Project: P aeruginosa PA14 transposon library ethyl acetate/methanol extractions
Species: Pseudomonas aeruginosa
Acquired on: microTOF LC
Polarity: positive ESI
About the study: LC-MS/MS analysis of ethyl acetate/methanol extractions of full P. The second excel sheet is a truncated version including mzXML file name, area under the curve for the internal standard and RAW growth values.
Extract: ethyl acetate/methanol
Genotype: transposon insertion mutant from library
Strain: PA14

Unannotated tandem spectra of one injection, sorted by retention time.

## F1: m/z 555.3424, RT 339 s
158.995 8
169.044 15
211.131 45
237.154 13
239.163 24
329.122 9
357.188 45
383.206 9
385.221 24
386.214 7
407.273 23
408.286 10
409.287 57
410.304 13
411.210 14
537.348 9
553.331 49
555.350 100

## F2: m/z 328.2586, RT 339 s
159.067 36
171.029 7
172.075 13
173.069 7
185.079 19
203.097 14
217.072 6
221.106 8
227.099 6
229.116 8
245.107 8
259.086 6
263.115 8
273.135 21
281.124 6
315.143 7
326.243 26
328.262 100

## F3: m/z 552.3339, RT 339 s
129.057 39
131.005 27
211.129 75
237.141 27
245.031 25
287.111 25
309.163 28
313.106 32
315.153 46
331.137 27
357.194 100
383.212 38
385.212 34
407.277 34
409.292 97
410.294 42
411.207 32
461.274 29

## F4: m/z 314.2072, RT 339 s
95.086 35
132.087 28
133.055 24
146.054 50
147.075 26
159.067 23
172.073 20
174.052 42
175.059 61
176.070 35
186.055 100
188.071 72
189.074 21
214.081 59
230.113 24
262.156 24
272.200 37
312.360 76

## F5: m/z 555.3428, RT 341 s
187.053 6
211.127 30
221.104 6
237.117 5
239.163 12
255.130 5
313.095 9
314.101 5
357.191 29
358.193 7
385.220 12
386.228 6
409.172 6
409.293 61
410.300 10
437.220 9
553.348 5
555.347 100

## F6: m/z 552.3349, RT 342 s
153.122 17
169.047 17
177.007 25
187.060 36
211.132 62
227.086 16
239.162 40
255.127 15
305.119 18
313.093 25
354.332 14
357.189 52
385.218 57
409.288 100
410.300 13
443.267 16
451.235 15
535.337 20

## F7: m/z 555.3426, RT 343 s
169.055 12
187.058 17
211.132 71
212.131 11
221.031 10
238.120 9
239.158 32
244.132 9
245.035 9
255.130 15
263.040 14
329.128 9
340.319 11
357.186 88
358.190 16
385.219 47
409.292 100
410.295 34

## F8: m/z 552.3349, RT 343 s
85.024 22
153.125 20
181.157 18
199.167 25
211.131 59
239.158 33
245.032 18
273.133 22
297.290 20
299.118 18
313.122 21
331.137 27
341.161 22
357.187 100
385.218 27
409.174 19
409.292 98
411.210 21

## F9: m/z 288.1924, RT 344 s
146.056 16
147.063 15
162.056 5
172.073 14
173.069 6
174.052 5
175.063 100
176.068 14
184.081 6
186.056 66
187.059 11
188.068 35
192.071 5
200.070 8
201.075 6
202.087 11
244.128 5
286.182 98

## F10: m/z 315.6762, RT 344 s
146.058 9
147.066 14
159.073 22
171.012 9
174.043 10
175.062 100
176.065 10
184.073 9
186.053 15
188.077 9
200.067 18
213.121 11
216.109 12
216.982 10
227.029 11
245.111 11
312.174 9
313.365 14

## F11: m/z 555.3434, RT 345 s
159.003 8
169.043 6
187.060 5
211.133 28
221.034 6
239.163 11
245.035 5
283.268 5
317.131 5
340.316 5
357.190 30
358.191 7
385.221 13
386.229 7
409.292 66
410.294 10
411.204 11
555.349 100

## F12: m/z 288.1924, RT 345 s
92.064 2
118.063 3
146.059 7
147.067 12
160.074 3
175.063 61
176.065 6
186.055 27
187.055 3
188.072 13
189.070 3
190.079 2
198.089 3
200.080 3
202.087 3
258.157 2
286.181 47
288.196 100

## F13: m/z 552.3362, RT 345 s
98.972 10
181.159 11
187.057 14
203.029 14
211.129 24
239.160 23
305.126 10
317.115 11
339.142 11
340.321 17
357.189 52
385.221 29
391.165 15
409.290 100
411.203 12
425.262 11
461.277 15
537.352 11

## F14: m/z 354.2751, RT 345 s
142.999 2
159.068 14
168.132 2
172.074 25
173.079 5
181.153 2
184.090 2
186.093 10
198.087 2
201.115 2
215.024 2
245.115 2
270.184 3
271.191 2
280.112 2
310.217 2
352.274 3
354.280 100

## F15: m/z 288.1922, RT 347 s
146.061 8
147.063 6
159.065 4
162.048 2
174.052 3
175.062 51
176.070 8
179.106 4
184.073 4
186.055 33
187.055 10
188.069 10
189.077 5
200.071 3
201.070 3
202.088 5
286.183 35
288.196 100

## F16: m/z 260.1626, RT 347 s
130.065 14
131.041 12
133.048 12
146.056 26
158.064 15
162.048 15
174.055 23
175.065 100
176.084 19
186.059 25
188.069 13
201.070 16
202.083 17
208.200 12
209.001 14
225.065 15
244.171 21
245.195 16

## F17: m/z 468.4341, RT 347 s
97.016 7
123.110 7
184.159 7
193.159 6
255.247 8
267.259 8
286.971 8
311.295 57
312.298 10
313.301 6
316.378 6
328.329 11
368.353 100
369.360 30
370.355 5
375.222 7
384.152 7
468.439 32

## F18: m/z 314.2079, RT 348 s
103.059 13
133.048 15
146.059 16
147.067 29
157.968 15
160.041 13
174.060 13
175.062 67
176.062 20
186.054 16
188.071 32
199.059 21
207.906 18
219.034 16
227.145 13
268.177 16
312.211 22
312.366 100

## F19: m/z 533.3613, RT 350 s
81.069 5
83.083 4
95.086 5
107.084 15
109.100 4
111.114 7
121.101 5
135.117 27
136.119 5
153.127 100
154.130 13
163.148 64
164.154 11
171.139 51
172.140 11
181.158 74
182.161 11
199.170 51

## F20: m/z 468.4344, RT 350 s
86.062 6
102.084 8
111.118 4
128.110 6
159.003 7
229.109 5
311.297 100
312.301 12
328.328 15
329.314 5
330.326 5
368.352 89
369.040 7
369.354 30
371.359 4
394.376 10
395.377 6
468.441 44

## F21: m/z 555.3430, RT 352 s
169.043 4
187.060 3
211.130 30
212.131 5
227.087 3
239.155 5
255.119 4
305.130 3
327.187 3
340.321 6
357.190 25
358.191 4
385.217 12
386.219 6
409.291 40
410.290 10
488.214 3
555.349 100

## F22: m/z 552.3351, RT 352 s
135.110 18
153.131 15
169.043 23
181.162 15
203.032 22
211.134 33
229.145 15
239.163 15
271.170 15
283.253 16
313.119 19
340.321 24
357.190 100
385.218 33
409.170 17
409.290 100
510.188 15
544.077 21

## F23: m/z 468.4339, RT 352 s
102.090 7
184.165 3
275.903 4
311.295 56
312.300 17
313.301 4
328.323 17
329.323 6
368.353 100
369.360 9
468.440 22

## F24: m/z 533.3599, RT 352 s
71.041 6
73.032 7
81.062 12
87.082 6
97.060 7
111.114 10
125.098 6
135.114 44
136.119 7
153.125 76
154.130 6
163.149 59
171.138 60
181.159 100
182.158 16
199.167 43
251.058 6
363.134 7

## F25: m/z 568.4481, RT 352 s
107.064 6
186.058 4
206.099 4
210.117 5
233.159 4
288.192 4
293.202 5
311.293 30
312.101 5
337.149 6
368.353 100
369.355 22
377.287 4
386.229 6
394.372 7
395.370 7
423.303 5
450.238 5

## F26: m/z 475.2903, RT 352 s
109.098 9
162.064 7
175.018 7
209.083 6
251.045 100
252.047 7
303.112 7
307.110 83
308.110 17
309.110 8
311.296 7
325.122 6
363.173 75
364.168 48
372.880 7
417.216 7
462.342 8
472.235 6

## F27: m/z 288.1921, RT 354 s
132.079 5
145.049 5
146.060 12
147.067 17
158.056 6
159.064 10
174.052 7
175.063 100
176.063 8
184.073 10
186.056 51
187.064 14
188.069 19
189.079 12
198.098 5
201.082 7
203.090 7
286.179 72

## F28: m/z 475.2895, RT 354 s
117.068 3
251.046 70
252.048 15
269.054 4
285.159 4
289.015 3
307.109 100
308.117 9
309.118 6
335.116 3
363.173 70
364.179 10
365.183 5
376.173 3
403.210 4
419.250 5

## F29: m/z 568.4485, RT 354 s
81.069 4
84.075 4
102.089 11
108.082 3
123.117 7
263.117 3
274.128 3
282.282 3
311.293 42
326.306 3
368.353 100
369.359 22
384.289 3
394.363 7
449.224 4
451.402 4

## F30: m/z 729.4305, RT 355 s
120.080 11
201.015 12
239.162 14
254.138 13
307.093 19
315.105 100
316.109 28
333.116 16
334.125 12
363.180 16
364.180 12
385.234 13
386.229 14
437.326 83
438.329 28
531.281 57
583.383 28
584.395 23

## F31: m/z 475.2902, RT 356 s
214.099 4
245.105 4
251.048 100
252.051 15
253.052 4
276.041 3
307.110 99
308.116 20
363.173 100
364.173 16
365.173 5

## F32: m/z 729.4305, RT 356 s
85.030 7
239.154 11
259.172 7
267.196 10
307.111 10
315.105 39
333.117 20
363.174 11
437.327 40
438.328 7
475.301 11
483.718 7
503.249 10
531.285 22
570.285 8
583.384 16
586.117 6
729.440 100

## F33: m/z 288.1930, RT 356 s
146.060 8
147.074 7
174.056 4
175.063 31
176.066 6
184.075 3
185.092 3
186.056 33
187.053 7
188.072 5
189.075 3
198.091 4
200.067 3
202.086 5
216.100 2
230.113 3
286.181 54
288.197 100

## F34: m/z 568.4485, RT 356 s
72.082 5
102.089 15
124.080 5
128.110 8
143.098 6
171.138 5
205.020 5
267.248 5
311.295 41
312.300 14
314.204 7
315.098 5
328.317 5
368.351 100
369.353 22
370.371 7
423.305 11
568.456 19

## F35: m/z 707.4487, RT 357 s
83.049 17
111.078 15
113.061 15
147.067 15
153.127 52
163.147 67
171.138 37
181.159 84
182.161 25
199.170 100
200.176 25
209.187 26
210.191 22
217.183 16
239.090 16
257.103 24
284.019 18
293.122 27

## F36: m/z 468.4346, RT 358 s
84.092 5
85.060 8
102.087 6
184.168 4
253.102 8
311.293 45
312.300 15
313.278 9
328.321 14
329.313 5
329.399 4
343.097 5
368.126 5
368.353 100
369.351 33
375.308 4
412.439 7
430.390 5

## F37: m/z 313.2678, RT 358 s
146.056 52
159.033 39
174.080 29
175.064 91
176.067 27
186.050 31
187.103 44
188.071 100
200.076 28
201.078 33
205.093 28
227.106 39
259.049 36
272.210 36
291.023 45
296.200 56
297.232 27
311.183 31

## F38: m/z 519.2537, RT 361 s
187.156 7
191.030 8
251.042 34
252.059 8
263.045 7
269.200 9
303.218 9
307.113 23
308.110 22
332.682 13
336.167 7
363.170 48
364.173 14
383.191 10
420.225 12
421.236 8
502.100 10
519.261 100

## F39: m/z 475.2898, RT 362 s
147.122 3
251.047 100
252.048 6
307.110 61
308.112 12
363.172 61
364.173 7

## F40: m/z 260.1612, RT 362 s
147.070 9
158.064 5
172.073 9
174.055 12
175.063 88
176.059 20
184.070 9
186.050 14
187.099 9
188.070 9
207.061 7
243.152 5
258.137 8
260.165 100

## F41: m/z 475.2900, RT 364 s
147.119 4
251.046 100
252.049 9
253.050 4
269.062 4
271.841 3
307.111 79
308.111 18
363.173 81
364.171 15
365.185 4

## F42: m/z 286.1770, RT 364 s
146.062 10
147.068 16
151.977 5
158.063 5
172.072 5
175.063 69
177.066 5
184.072 5
186.055 83
187.054 5
188.066 13
199.058 4
202.076 5
214.119 6
228.096 6
230.122 4
284.201 4
286.180 100

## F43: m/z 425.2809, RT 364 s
136.936 7
146.063 5
186.049 6
213.130 5
244.217 5
282.142 4
289.012 17
289.990 5
294.928 6
301.123 5
302.940 6
307.020 4
317.237 5
333.996 5
334.905 5
353.158 5
404.272 6
425.283 100

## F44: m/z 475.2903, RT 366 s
93.064 5
152.079 4
175.013 6
213.111 4
245.124 4
251.047 100
252.049 22
269.053 4
307.110 70
308.113 19
309.120 6
317.091 3
352.236 4
357.313 4
363.172 74
364.171 20
419.210 3

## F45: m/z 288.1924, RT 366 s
110.072 2
143.067 2
146.056 5
147.067 5
159.070 2
172.072 4
174.059 2
175.063 48
176.067 2
185.077 3
186.055 27
188.073 14
189.072 5
201.078 2
202.089 3
215.135 2
286.181 32
288.196 100

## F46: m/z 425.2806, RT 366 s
140.139 28
146.974 32
161.132 40
175.965 38
185.016 40
197.192 36
199.049 34
209.959 39
211.106 29
231.953 34
250.957 30
288.148 38
289.008 100
291.033 34
291.686 41
307.016 77
379.133 30
384.239 38

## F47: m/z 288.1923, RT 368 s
134.072 4
144.037 4
147.068 12
159.070 5
172.081 5
175.062 100
176.070 7
184.073 8
186.055 47
187.063 6
188.068 11
189.072 9
201.082 4
202.091 9
240.130 4
255.155 4
286.179 52
286.308 4

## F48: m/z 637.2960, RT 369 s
147.116 20
164.115 10
218.091 8
258.167 7
326.272 7
337.021 44
338.016 9
393.088 42
416.332 7
445.759 7
469.110 10
513.244 7
525.184 32
526.187 18
540.529 9
581.246 100
582.246 40
637.298 22

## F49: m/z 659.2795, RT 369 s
163.110 27
164.123 10
190.088 9
219.173 19
259.175 9
267.127 100
268.128 18
323.187 75
324.192 15
397.852 9
415.167 30
417.177 10
433.179 11
459.878 10
471.237 18
472.238 12
527.286 11
659.289 33

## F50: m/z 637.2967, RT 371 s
147.115 16
239.044 14
286.182 7
289.199 6
337.023 39
338.022 10
367.043 6
393.083 62
394.086 14
406.274 6
469.121 8
525.175 43
526.177 15
527.186 7
581.243 100
582.245 34
590.275 6
637.303 12

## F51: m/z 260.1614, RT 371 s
130.072 6
131.085 6
136.087 6
146.062 26
147.060 11
159.064 10
162.128 11
172.081 7
175.065 55
176.077 11
183.062 6
184.072 7
186.081 17
187.068 7
188.076 9
202.083 8
258.156 7
260.163 100

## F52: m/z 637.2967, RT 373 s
147.121 7
157.064 5
239.049 12
326.905 5
337.025 46
355.029 5
393.084 70
394.088 7
395.249 6
433.238 6
449.147 5
469.113 14
525.179 39
526.188 11
581.243 100
582.245 21
583.245 11
637.296 11

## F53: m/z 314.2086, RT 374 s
99.046 8
134.064 9
143.075 10
147.063 8
160.049 8
175.066 40
176.062 11
188.070 29
211.106 11
228.087 10
240.101 7
242.110 9
249.998 11
258.167 8
277.133 8
312.194 13
312.364 13
314.211 100

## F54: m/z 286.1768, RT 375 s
133.048 4
134.052 5
146.059 24
147.068 9
160.071 9
162.055 4
168.083 4
174.052 12
175.063 52
176.070 7
184.074 10
186.054 71
187.050 9
188.071 11
200.080 10
202.085 6
229.070 5
286.181 100

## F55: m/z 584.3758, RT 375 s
115.022 13
219.165 11
245.164 11
280.219 11
299.191 12
311.296 19
328.324 15
368.355 62
369.348 19
375.197 13
385.220 27
409.299 10
414.240 22
437.325 16
438.342 12
518.558 11
535.355 11
584.378 100

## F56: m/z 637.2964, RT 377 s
147.116 22
161.131 7
163.014 5
175.016 5
227.045 7
239.046 8
260.997 6
337.021 83
338.025 6
393.086 69
394.095 8
469.117 11
525.181 51
526.177 8
581.242 100
582.244 28
583.248 8
637.302 25

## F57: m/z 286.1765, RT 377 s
129.071 10
146.061 14
147.065 25
157.056 15
158.064 11
159.059 12
162.055 13
175.064 81
176.071 23
185.089 10
186.056 100
188.070 58
189.068 27
192.062 11
198.089 11
202.083 16
214.121 10
284.341 10

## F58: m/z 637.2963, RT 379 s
89.062 12
147.115 11
163.014 11
227.048 25
231.090 12
289.263 9
337.017 78
338.025 11
393.083 35
394.079 10
469.116 16
480.288 9
525.175 22
526.181 12
527.185 10
581.239 100
582.239 28
583.253 11

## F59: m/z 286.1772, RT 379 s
118.063 7
145.048 13
146.056 12
147.067 10
159.068 19
162.047 6
174.082 9
175.063 67
184.072 7
186.052 78
187.055 19
188.073 18
201.073 7
202.082 12
230.158 6
232.165 11
268.165 6
286.179 100

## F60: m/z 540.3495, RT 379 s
99.124 7
177.109 6
179.116 8
198.088 14
258.146 6
285.159 9
308.009 6
336.377 6
355.197 7
362.927 6
377.212 6
407.302 6
417.281 7
455.283 6
504.100 7
522.148 5
540.351 100
